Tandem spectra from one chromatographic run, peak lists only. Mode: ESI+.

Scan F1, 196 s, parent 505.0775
mass/charge | relative abundance
:--- | :---
113.0318 | 3
116.0690 | 5
120.0814 | 4
158.9807 | 13
160.9718 | 9
219.1050 | 3
329.0451 | 100
330.0499 | 22
331.0406 | 52
332.0496 | 4
333.0399 | 5
505.0725 | 5

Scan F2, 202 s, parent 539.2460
mass/charge | relative abundance
:--- | :---
102.0610 | 8
116.0767 | 8
120.0804 | 27
140.0728 | 10
166.0785 | 10
169.1257 | 12
171.1180 | 8
183.1519 | 13
197.1162 | 9
203.0929 | 16
211.1442 | 12
213.1039 | 9
215.1384 | 8
219.0987 | 9
219.1192 | 9
221.0934 | 12
229.1596 | 10
231.0959 | 11
249.1065 | 10
249.1255 | 13
250.1178 | 8
263.0930 | 13
263.1386 | 100
264.1471 | 25
265.1300 | 10
277.1146 | 13
283.1122 | 13
437.1561 | 9

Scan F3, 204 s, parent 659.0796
mass/charge | relative abundance
:--- | :---
158.9783 | 10
160.9753 | 5
329.0437 | 100
330.0472 | 15
331.0412 | 63
332.0459 | 7
333.0366 | 8

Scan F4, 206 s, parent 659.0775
mass/charge | relative abundance
:--- | :---
158.9784 | 8
160.9746 | 5
329.0439 | 100
330.0479 | 16
331.0416 | 61
332.0452 | 6
333.0381 | 6

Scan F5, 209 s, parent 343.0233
mass/charge | relative abundance
:--- | :---
158.9777 | 100
159.9773 | 6
160.9733 | 36
255.0054 | 5
257.0078 | 4
274.9846 | 12
276.9832 | 7
343.0215 | 36

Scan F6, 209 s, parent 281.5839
mass/charge | relative abundance
:--- | :---
108.0455 | 25
109.0499 | 25
109.1049 | 25
115.0927 | 23
120.0801 | 100
121.0954 | 34
130.0677 | 26
145.0606 | 25
148.0752 | 69
158.9781 | 70
160.0753 | 20
160.9730 | 48
167.0832 | 44
174.0929 | 21
175.1267 | 20
182.0828 | 33
209.0360 | 25
218.1190 | 36
234.1256 | 22
234.1690 | 24
235.1486 | 27
240.0090 | 23
244.0107 | 48
246.0055 | 48
255.0065 | 43
256.0136 | 20
257.0083 | 56
279.1881 | 21

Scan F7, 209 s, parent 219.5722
mass/charge | relative abundance
:--- | :---
95.0764 | 3
108.0471 | 5
120.0856 | 5
131.0722 | 4
132.0770 | 4
134.0619 | 12
135.0661 | 6
136.0771 | 14
148.0753 | 4
151.0211 | 100
152.0256 | 8
153.0162 | 31
154.0181 | 3
158.9783 | 24
160.9781 | 12
161.0875 | 5
162.0900 | 8
174.1316 | 4
177.1004 | 24
178.1108 | 12
179.1185 | 4
185.9871 | 10
187.1205 | 4
187.9889 | 5
189.9758 | 5
203.9986 | 5
204.1321 | 3
210.1152 | 11

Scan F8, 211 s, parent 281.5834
mass/charge | relative abundance
:--- | :---
101.0770 | 26
108.0439 | 24
120.0844 | 60
122.0605 | 31
134.0619 | 30
135.0702 | 23
136.0792 | 20
137.0490 | 24
145.0490 | 17
146.0965 | 26
148.0779 | 100
158.9783 | 68
160.0762 | 23
160.9688 | 19
167.0660 | 25
172.9528 | 21
174.0878 | 24
174.9545 | 16
185.9513 | 20
187.9662 | 27
188.9751 | 17
209.0406 | 21
234.1094 | 28
255.0099 | 58
256.0064 | 27
257.0084 | 37
267.0052 | 25
279.2095 | 26

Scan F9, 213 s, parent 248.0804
mass/charge | relative abundance
:--- | :---
119.0747 | 15
120.0834 | 39
136.0764 | 28
146.0630 | 15
146.0997 | 20
148.0784 | 17
151.0210 | 52
153.0162 | 20
158.9774 | 100
160.9749 | 71
162.0891 | 19
163.0648 | 32
164.0686 | 20
174.0707 | 18
174.0924 | 35
177.1034 | 39
185.9873 | 24
187.1276 | 36
187.9809 | 24
189.1374 | 38
190.0870 | 31
191.1181 | 16
192.1027 | 32
194.1162 | 18
204.1016 | 26
210.1092 | 18
219.1471 | 24
220.0966 | 48

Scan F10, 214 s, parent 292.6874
mass/charge | relative abundance
:--- | :---
96.0867 | 80
110.0767 | 62
111.0840 | 43
120.0820 | 51
136.0508 | 37
136.0696 | 60
140.0212 | 53
149.1367 | 49
158.9808 | 100
159.1159 | 67
160.9737 | 54
163.0544 | 41
172.0493 | 47
177.0860 | 44
177.1232 | 42
198.1379 | 48
202.1029 | 74
203.1545 | 67
215.1577 | 62
242.1186 | 54
245.0958 | 43
255.1583 | 44
269.1108 | 49

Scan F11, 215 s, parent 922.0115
mass/charge | relative abundance
:--- | :---
193.1011 | 3
303.0294 | 3
334.1546 | 5
413.2300 | 3
458.1698 | 3
469.0791 | 3
495.2520 | 4
507.2659 | 3
519.2630 | 3
532.9933 | 3
580.2197 | 3
691.8494 | 3
805.1232 | 3
809.2150 | 3
918.3904 | 3
919.2019 | 3
919.3230 | 12
919.4844 | 3
920.3181 | 4
922.0103 | 100

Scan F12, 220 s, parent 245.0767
mass/charge | relative abundance
:--- | :---
117.0594 | 9
118.0672 | 15
119.0773 | 19
120.0832 | 25
130.0684 | 12
131.0517 | 19
132.0581 | 30
132.0789 | 13
133.0925 | 9
134.0623 | 32
135.0701 | 25
136.0773 | 17
144.0833 | 16
146.0656 | 13
146.0975 | 33
148.0758 | 20
158.9780 | 100
159.9809 | 10
160.9756 | 71
162.0930 | 23
162.9701 | 11
172.9591 | 10
174.0932 | 41
176.1065 | 14
177.1044 | 18
187.1236 | 10
192.1037 | 45
218.1192 | 10

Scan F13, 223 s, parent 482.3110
mass/charge | relative abundance
:--- | :---
105.0716 | 16
147.1216 | 21
158.0837 | 21
159.1184 | 21
161.1310 | 20
173.1312 | 17
185.1326 | 15
195.1184 | 40
197.1332 | 19
209.1339 | 16
211.1497 | 33
213.1079 | 15
215.1352 | 22
225.1650 | 16
229.1548 | 16
241.1606 | 15
252.1810 | 18
253.1971 | 18
271.2036 | 17
305.2250 | 51
323.2373 | 100
324.2389 | 23
331.0359 | 27
335.2444 | 23
351.2321 | 26
398.2661 | 71
399.2547 | 30
410.2625 | 25

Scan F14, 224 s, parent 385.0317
mass/charge | relative abundance
:--- | :---
136.0729 | 3
137.0263 | 3
158.9762 | 3
160.9775 | 7
173.1107 | 3
174.0897 | 3
177.0130 | 3
181.1062 | 3
187.9827 | 5
188.9534 | 3
188.9898 | 4
189.9797 | 7
205.9626 | 3
205.9938 | 9
206.9959 | 9
207.9939 | 12
213.1673 | 3
229.0623 | 15
231.1274 | 3
253.1449 | 3
257.0516 | 3
265.0198 | 6
273.0011 | 5
277.1373 | 3
282.0316 | 3
335.1249 | 12
383.0156 | 7
385.0312 | 100

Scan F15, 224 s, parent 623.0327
mass/charge | relative abundance
:--- | :---
269.9433 | 6
286.9974 | 4
289.9407 | 7
291.9370 | 4
311.9514 | 6
329.9579 | 7
331.9538 | 13
333.9498 | 5
351.9615 | 8
352.9523 | 4
353.9570 | 5
373.9575 | 6
391.9746 | 4
393.9680 | 25
395.9631 | 5
411.9844 | 4
413.9760 | 16
415.9696 | 18
455.9909 | 20
457.9838 | 5
475.9923 | 22
477.9880 | 38
478.9798 | 5
540.0073 | 100
541.0038 | 12
558.0157 | 35
559.0228 | 6
623.0349 | 100

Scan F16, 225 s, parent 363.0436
mass/charge | relative abundance
:--- | :---
151.0193 | 32
153.0175 | 8
158.9776 | 100
159.9796 | 5
160.9752 | 63
162.9707 | 6
172.9572 | 21
174.9547 | 16
185.9873 | 50
186.9711 | 27
188.0002 | 58
188.9679 | 15
189.0085 | 4
189.9997 | 33
191.0030 | 4
203.9976 | 62
205.0034 | 5
205.9938 | 35
215.9974 | 12
217.9898 | 11
225.9825 | 7
229.9772 | 7
231.9740 | 4
261.0112 | 4
286.9984 | 36
288.0014 | 6
288.9964 | 26
290.9957 | 7

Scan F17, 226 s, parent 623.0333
mass/charge | relative abundance
:--- | :---
125.9915 | 4
261.1537 | 8
287.0009 | 20
287.9467 | 6
288.9943 | 11
289.9439 | 8
290.9268 | 5
309.9467 | 4
329.9590 | 4
331.9551 | 12
333.9524 | 6
351.9610 | 12
353.9607 | 5
373.9612 | 6
393.9696 | 27
413.9772 | 15
415.9727 | 16
416.9571 | 4
455.9863 | 21
457.9809 | 7
475.9898 | 27
477.9902 | 35
478.9950 | 5
540.0066 | 100
541.0054 | 10
558.0179 | 37
559.0277 | 4
623.0317 | 86

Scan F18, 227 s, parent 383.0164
mass/charge | relative abundance
:--- | :---
100.0864 | 7
110.0709 | 8
129.1038 | 8
151.0166 | 9
153.0222 | 10
158.9782 | 11
160.9747 | 10
162.9762 | 24
183.0755 | 7
187.9837 | 8
188.9818 | 10
189.9893 | 15
190.9804 | 14
191.9967 | 7
196.1142 | 8
204.0049 | 8
205.9806 | 7
207.9929 | 15
223.0872 | 7
223.1588 | 8
229.0617 | 10
238.0663 | 8
288.9913 | 22
290.9892 | 27
291.9911 | 12
321.0708 | 8
341.1809 | 7
383.0162 | 100

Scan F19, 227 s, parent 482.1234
mass/charge | relative abundance
:--- | :---
133.1018 | 28
151.0200 | 74
161.1388 | 33
162.0780 | 37
173.1372 | 24
174.0824 | 27
183.1198 | 24
185.9902 | 54
199.1482 | 36
202.0863 | 32
203.1196 | 39
211.1467 | 38
213.1648 | 27
219.1124 | 61
220.0983 | 42
237.1256 | 28
335.2387 | 35
351.2262 | 30
405.0739 | 100
406.0636 | 50
407.0696 | 57
422.1000 | 47
423.0973 | 35
424.0981 | 32
428.2809 | 42
437.1022 | 37
464.1219 | 36
482.1258 | 40

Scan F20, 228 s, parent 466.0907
mass/charge | relative abundance
:--- | :---
146.0564 | 16
151.0197 | 61
153.0153 | 16
159.1159 | 21
160.9718 | 16
161.1285 | 14
173.1306 | 14
185.1336 | 16
185.9899 | 29
187.9836 | 13
199.0850 | 12
199.1519 | 16
213.1689 | 13
217.0972 | 19
225.1593 | 16
227.1460 | 14
233.0936 | 54
237.0887 | 12
245.0917 | 100
263.1052 | 30
270.1821 | 41
281.1117 | 27
288.1942 | 26
325.2488 | 14
400.2818 | 22
423.0867 | 19
449.0569 | 12
466.0904 | 28

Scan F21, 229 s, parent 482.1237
mass/charge | relative abundance
:--- | :---
151.0197 | 24
158.0836 | 76
183.1174 | 9
185.1340 | 14
185.9898 | 13
187.9825 | 9
197.1335 | 10
199.1503 | 16
203.1191 | 9
209.1337 | 18
211.1486 | 28
219.1124 | 10
227.1405 | 15
252.1860 | 14
253.1610 | 23
279.1746 | 10
317.2259 | 15
335.2340 | 100
336.2404 | 35
353.2442 | 29
405.0759 | 19
406.0604 | 13
407.0696 | 19
408.0575 | 9
410.2682 | 18
422.0962 | 11
428.2768 | 12
482.1277 | 11

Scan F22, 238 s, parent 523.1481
mass/charge | relative abundance
:--- | :---
120.0825 | 5
136.0713 | 4
144.0811 | 6
148.0794 | 4
162.0961 | 6
172.0755 | 5
174.0927 | 12
177.1029 | 100
178.1104 | 21
179.1173 | 7
185.9882 | 6
187.9897 | 4
189.1371 | 5
192.1015 | 17
203.9988 | 20
204.1300 | 4
205.1336 | 15
205.9959 | 14
217.0990 | 4
217.1357 | 13
218.1172 | 7
235.1448 | 77
236.1450 | 12
245.0937 | 9
246.0908 | 5
261.0172 | 4
520.0993 | 14
521.1027 | 32

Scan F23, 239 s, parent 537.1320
mass/charge | relative abundance
:--- | :---
120.0800 | 7
136.0748 | 6
148.0047 | 29
148.0756 | 6
162.0929 | 7
174.0925 | 17
177.1014 | 33
178.0851 | 7
178.1100 | 12
192.1039 | 24
193.0952 | 13
203.9969 | 23
205.1361 | 6
205.9960 | 10
217.1355 | 8
218.1150 | 10
235.1478 | 35
438.1349 | 7
474.1225 | 6
475.1111 | 7
478.0894 | 6
484.2446 | 17
485.2533 | 6
502.2539 | 8
520.1005 | 100
521.1040 | 33
522.1004 | 58
523.1003 | 16

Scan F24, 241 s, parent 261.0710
mass/charge | relative abundance
:--- | :---
120.0824 | 34
132.0811 | 18
134.0591 | 15
135.0702 | 18
136.0790 | 38
146.0986 | 21
148.0787 | 14
151.0188 | 25
158.9783 | 96
160.9764 | 47
161.0799 | 13
162.0911 | 16
162.9689 | 14
172.9570 | 40
174.0930 | 14
174.9529 | 24
177.1010 | 47
178.1140 | 25
183.9755 | 15
185.9697 | 16
188.0034 | 23
189.1380 | 12
189.9975 | 14
192.1021 | 49
205.1333 | 13
215.9980 | 13
235.1420 | 100
236.1521 | 20

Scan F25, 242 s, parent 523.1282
mass/charge | relative abundance
:--- | :---
174.0921 | 4
176.0947 | 8
177.1023 | 18
178.1065 | 3
217.1018 | 5
217.1345 | 5
235.1423 | 10
245.0924 | 21
246.0949 | 11
257.0042 | 3
259.0052 | 5
464.0911 | 3
475.1102 | 4
520.1051 | 55
521.1031 | 100

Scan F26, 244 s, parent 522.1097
mass/charge | relative abundance
:--- | :---
131.0497 | 3
146.0986 | 3
147.0674 | 4
160.9769 | 3
173.0483 | 4
174.0930 | 5
176.0954 | 15
177.1044 | 13
189.1022 | 4
217.0994 | 8
217.1328 | 6
235.1438 | 5
245.0917 | 34
246.0946 | 9
257.0064 | 9
263.1052 | 3
473.1147 | 4
475.1109 | 5
491.1146 | 3
519.1030 | 100
520.1052 | 55
522.1097 | 20

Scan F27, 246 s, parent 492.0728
mass/charge | relative abundance
:--- | :---
120.0843 | 36
130.0651 | 18
131.0535 | 13
132.0427 | 12
148.0801 | 19
149.0668 | 11
156.0726 | 10
158.0657 | 10
158.9820 | 19
159.1194 | 12
160.9762 | 15
167.0840 | 14
176.0703 | 41
199.1459 | 19
244.0076 | 17
251.1795 | 10
255.0067 | 22
379.2937 | 32
397.3135 | 26
415.2888 | 10
415.3149 | 10
420.0867 | 13
448.0227 | 17
448.0878 | 100
449.0871 | 20
450.0815 | 60
451.0700 | 10
464.1186 | 13

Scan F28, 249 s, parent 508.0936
mass/charge | relative abundance
:--- | :---
98.0770 | 8
131.0508 | 11
132.0570 | 8
146.0625 | 9
147.0699 | 45
148.0768 | 10
160.0771 | 75
161.0816 | 8
166.0526 | 7
176.0967 | 14
190.0921 | 8
206.0805 | 8
234.0721 | 16
244.0048 | 13
255.0120 | 16
257.0074 | 21
432.0854 | 32
433.0892 | 13
434.0861 | 26
435.0778 | 7
462.0963 | 13
464.1005 | 21
465.1097 | 16
466.1084 | 20
478.0966 | 27
480.0903 | 20
505.2971 | 14
506.0843 | 100

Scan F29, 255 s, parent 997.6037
mass/charge | relative abundance
:--- | :---
174.0771 | 18
208.0643 | 15
307.2412 | 5
337.2506 | 21
338.2533 | 5
410.2648 | 4
428.2775 | 98
429.2815 | 27
430.2849 | 5
446.2892 | 25
447.2937 | 7
462.2652 | 100
463.2689 | 29
464.2784 | 9
480.2710 | 14
481.2806 | 4
482.3077 | 57
483.3137 | 18
484.3187 | 3
498.2876 | 21
499.2851 | 6
516.2978 | 32
517.3016 | 9
518.2960 | 3

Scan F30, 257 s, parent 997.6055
mass/charge | relative abundance
:--- | :---
174.0774 | 18
208.0637 | 13
307.2435 | 4
335.2344 | 4
337.2505 | 15
338.2534 | 6
410.2716 | 5
428.2784 | 100
429.2811 | 26
430.2880 | 3
446.2906 | 29
447.2896 | 6
462.2658 | 85
463.2705 | 26
464.2810 | 12
480.2760 | 19
481.2803 | 5
482.3083 | 50
483.3148 | 14
498.2864 | 16
499.2858 | 5
516.2969 | 26
517.3015 | 8
538.2835 | 4

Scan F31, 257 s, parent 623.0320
mass/charge | relative abundance
:--- | :---
269.9380 | 4
287.9478 | 5
289.9423 | 6
290.9280 | 5
291.9328 | 4
311.9467 | 4
331.9540 | 13
333.9476 | 4
351.9589 | 8
353.9561 | 6
373.9634 | 4
391.9737 | 4
393.9690 | 21
413.9779 | 13
415.9720 | 13
455.9847 | 18
457.9803 | 5
475.9933 | 25
477.9886 | 39
478.9907 | 4
540.0050 | 100
541.0084 | 11
558.0164 | 36
559.0197 | 5
623.0319 | 97

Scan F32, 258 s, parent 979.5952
mass/charge | relative abundance
:--- | :---
208.0637 | 16
335.2365 | 19
336.2380 | 5
337.2497 | 21
338.2536 | 5
353.2418 | 3
371.2560 | 4
410.2657 | 15
411.2674 | 4
428.2784 | 16
429.2802 | 4
446.2886 | 92
447.2922 | 29
448.2958 | 4
462.2655 | 100
463.2691 | 29
464.2956 | 32
465.3004 | 9
480.2759 | 23
481.2822 | 7
498.2849 | 18
499.2886 | 4
516.2993 | 24
517.3008 | 7

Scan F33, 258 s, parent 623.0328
mass/charge | relative abundance
:--- | :---
125.9952 | 4
269.9370 | 4
287.9467 | 5
289.9445 | 6
290.9293 | 5
311.9488 | 4
331.9541 | 10
333.9477 | 4
351.9590 | 9
353.9539 | 5
373.9650 | 4
393.9715 | 21
395.9706 | 4
413.9761 | 15
415.9702 | 14
455.9854 | 19
457.9820 | 6
475.9931 | 23
477.9894 | 38
478.9854 | 5
540.0059 | 98
541.0126 | 13
558.0140 | 33
559.0178 | 4
623.0314 | 100

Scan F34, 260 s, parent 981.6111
mass/charge | relative abundance
:--- | :---
208.0647 | 14
337.2516 | 19
338.2542 | 6
412.2859 | 3
430.2937 | 4
446.2883 | 5
462.2660 | 100
463.2695 | 29
464.2708 | 9
480.2765 | 30
481.2775 | 10
482.2791 | 3
498.2862 | 17
499.2916 | 5
516.2983 | 24
517.3006 | 7

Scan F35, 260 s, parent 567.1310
mass/charge | relative abundance
:--- | :---
148.0774 | 13
158.0830 | 17
166.0912 | 19
174.0926 | 17
189.1012 | 22
192.1025 | 22
193.1004 | 36
203.9964 | 19
204.1048 | 16
219.1141 | 36
220.0965 | 23
234.1101 | 25
286.9964 | 21
337.2532 | 16
454.0801 | 18
505.1032 | 100
506.0995 | 49
507.1069 | 87
508.0972 | 33
509.0983 | 19
520.1007 | 40
521.1139 | 16
522.1048 | 43
537.1351 | 19
539.1340 | 29
546.3852 | 16
547.1128 | 19
549.1168 | 29

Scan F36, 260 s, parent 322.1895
mass/charge | relative abundance
:--- | :---
114.0630 | 5
115.0475 | 4
117.0618 | 7
126.0239 | 50
131.0671 | 4
136.1228 | 4
145.0867 | 4
146.0957 | 100
147.0940 | 14
157.0983 | 4
163.0793 | 4
163.1158 | 4
180.1423 | 7
187.1510 | 4
199.1491 | 6
201.1641 | 5
207.1375 | 5
208.0656 | 22
209.1330 | 4
210.0612 | 7
220.1515 | 4
227.1330 | 4
227.1715 | 4
247.1479 | 6
255.2091 | 6
278.0735 | 5
292.2038 | 5
303.2258 | 5

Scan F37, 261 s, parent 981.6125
mass/charge | relative abundance
:--- | :---
208.0646 | 13
337.2496 | 20
338.2560 | 7
412.2836 | 6
430.2959 | 5
446.2912 | 3
462.2660 | 100
463.2699 | 31
464.2703 | 7
480.2763 | 52
481.2790 | 13
482.2796 | 4
498.2878 | 17
499.2906 | 5
516.2982 | 21
517.3019 | 7

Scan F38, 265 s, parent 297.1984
mass/charge | relative abundance
:--- | :---
119.0843 | 4
145.0995 | 3
146.0941 | 100
147.0978 | 10
147.1219 | 4
158.0819 | 12
159.1201 | 5
161.1370 | 4
171.1147 | 4
173.1327 | 4
185.1348 | 4
187.1438 | 3
211.1455 | 4
240.1724 | 3
253.1974 | 3
254.1841 | 8
255.2095 | 8

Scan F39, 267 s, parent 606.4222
mass/charge | relative abundance
:--- | :---
116.0785 | 3
131.0869 | 2
146.0917 | 3
147.1150 | 2
148.0146 | 2
156.0791 | 10
158.0926 | 7
160.1239 | 2
175.0879 | 3
175.1192 | 27
177.1064 | 2
177.1224 | 2
199.1519 | 2
201.1674 | 3
213.1455 | 2
215.1192 | 4
216.1075 | 2
219.1224 | 3
220.1174 | 2
235.1449 | 3
277.1500 | 2
321.2459 | 3
337.2558 | 2
410.2323 | 2
529.3735 | 2
588.3948 | 5
604.3730 | 2
606.4187 | 100

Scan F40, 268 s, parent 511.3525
mass/charge | relative abundance
:--- | :---
145.1064 | 8
157.1073 | 8
159.1192 | 16
173.1282 | 12
187.1461 | 9
189.1712 | 7
199.1511 | 12
201.1621 | 8
203.9958 | 8
211.1546 | 11
225.1634 | 10
227.1726 | 13
233.0919 | 17
245.0910 | 29
253.1986 | 10
263.1020 | 28
281.1201 | 7
337.2499 | 11
339.2616 | 10
379.2976 | 17
397.3084 | 19
415.3221 | 13
433.3260 | 7
466.0867 | 20
468.0894 | 11
493.3092 | 8
493.3393 | 17
511.3517 | 100

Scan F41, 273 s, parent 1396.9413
mass/charge | relative abundance
:--- | :---
412.2836 | 14
413.2869 | 4
430.2939 | 17
431.2971 | 5
448.3047 | 4
466.3147 | 100
467.3186 | 28
468.3229 | 5
931.6278 | 25
932.6318 | 16
933.6339 | 4

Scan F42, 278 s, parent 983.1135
mass/charge | relative abundance
:--- | :---
412.2821 | 6
430.2930 | 17
431.2953 | 5
448.3060 | 10
464.2804 | 100
465.2833 | 31
466.3013 | 15
467.3057 | 5
482.2919 | 45
483.2941 | 12
484.2934 | 5
500.3018 | 17
501.3072 | 6
522.2857 | 7

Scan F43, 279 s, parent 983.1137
mass/charge | relative abundance
:--- | :---
412.2841 | 8
430.2929 | 17
431.3000 | 5
448.3027 | 9
464.2822 | 100
465.2851 | 31
466.3073 | 20
467.3173 | 5
482.2916 | 42
483.2973 | 13
484.2909 | 5
500.3028 | 15
501.3080 | 6
522.2863 | 8
965.6166 | 3

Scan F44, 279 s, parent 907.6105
mass/charge | relative abundance
:--- | :---
337.2517 | 11
338.2591 | 4
339.2719 | 9
354.2783 | 59
355.2831 | 18
372.2900 | 52
373.2917 | 10
390.3015 | 11
391.3065 | 3
408.3138 | 12
409.3160 | 4
464.2795 | 100
465.2833 | 31
466.2835 | 13
482.2918 | 12
483.2994 | 4

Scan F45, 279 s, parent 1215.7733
mass/charge | relative abundance
:--- | :---
412.2833 | 18
413.2814 | 5
430.2960 | 19
431.2666 | 5
431.3014 | 7
448.3024 | 24
464.2849 | 69
465.2859 | 17
466.1750 | 6
466.3127 | 100
467.3146 | 28
468.3181 | 6
482.1961 | 5
482.2963 | 51
483.2946 | 23
484.2863 | 7
500.3050 | 23
501.3074 | 13
522.2885 | 13
965.5165 | 5
965.6215 | 21
966.6229 | 9
967.6230 | 5
999.5905 | 18
1000.5338 | 7
1000.5916 | 9
1001.5408 | 5
1001.5930 | 10

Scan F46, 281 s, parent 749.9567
mass/charge | relative abundance
:--- | :---
339.2700 | 4
412.2844 | 7
430.2921 | 4
464.2811 | 100
465.2855 | 31
466.2835 | 9
482.2947 | 13

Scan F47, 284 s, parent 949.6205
mass/charge | relative abundance
:--- | :---
339.2630 | 3
412.2822 | 8
430.2963 | 11
448.3015 | 4
464.2810 | 100
465.2832 | 30
466.2833 | 9
482.2951 | 9

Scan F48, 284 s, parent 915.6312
mass/charge | relative abundance
:--- | :---
158.0829 | 15
337.2530 | 15
338.2557 | 5
412.2830 | 63
413.2853 | 19
414.2914 | 4
430.2934 | 50
431.2970 | 15
432.3024 | 3
448.3037 | 21
449.3056 | 8
466.3136 | 15
467.3179 | 5
470.2861 | 100
471.2904 | 22
472.2950 | 3

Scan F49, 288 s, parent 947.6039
mass/charge | relative abundance
:--- | :---
201.1676 | 5
339.2687 | 5
412.2794 | 6
430.2945 | 11
431.2941 | 4
448.2979 | 4
464.2813 | 100
465.2077 | 3
465.2848 | 27
466.2825 | 7
482.2802 | 7
486.2688 | 5

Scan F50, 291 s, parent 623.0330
mass/charge | relative abundance
:--- | :---
247.9342 | 3
269.9351 | 4
288.9344 | 4
289.9430 | 8
290.9272 | 5
292.9232 | 4
331.9504 | 9
332.9418 | 4
351.9609 | 10
353.9564 | 6
371.9573 | 4
373.9621 | 5
391.9783 | 5
393.9689 | 24
394.9684 | 3
413.9759 | 14
415.9702 | 13
416.9524 | 4
455.9877 | 22
457.9829 | 9
475.9930 | 25
477.9874 | 40
478.9781 | 6
540.0055 | 100
541.0132 | 12
558.0126 | 38
559.0189 | 7
623.0320 | 100

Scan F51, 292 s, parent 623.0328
mass/charge | relative abundance
:--- | :---
204.9769 | 5
269.9365 | 4
287.9414 | 5
289.9432 | 8
290.9264 | 5
291.9388 | 4
311.9489 | 4
329.9560 | 4
331.9555 | 12
333.9478 | 6
349.9650 | 6
351.9580 | 8
393.9673 | 16
395.9605 | 5
413.9801 | 15
415.9712 | 12
416.9586 | 5
455.9841 | 19
457.9869 | 6
475.9919 | 24
477.9889 | 38
478.9919 | 4
539.9066 | 5
540.0064 | 98
541.0089 | 11
558.0192 | 33
559.0149 | 6
623.0310 | 100

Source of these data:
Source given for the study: animalia
Acquired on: maXis
Preparation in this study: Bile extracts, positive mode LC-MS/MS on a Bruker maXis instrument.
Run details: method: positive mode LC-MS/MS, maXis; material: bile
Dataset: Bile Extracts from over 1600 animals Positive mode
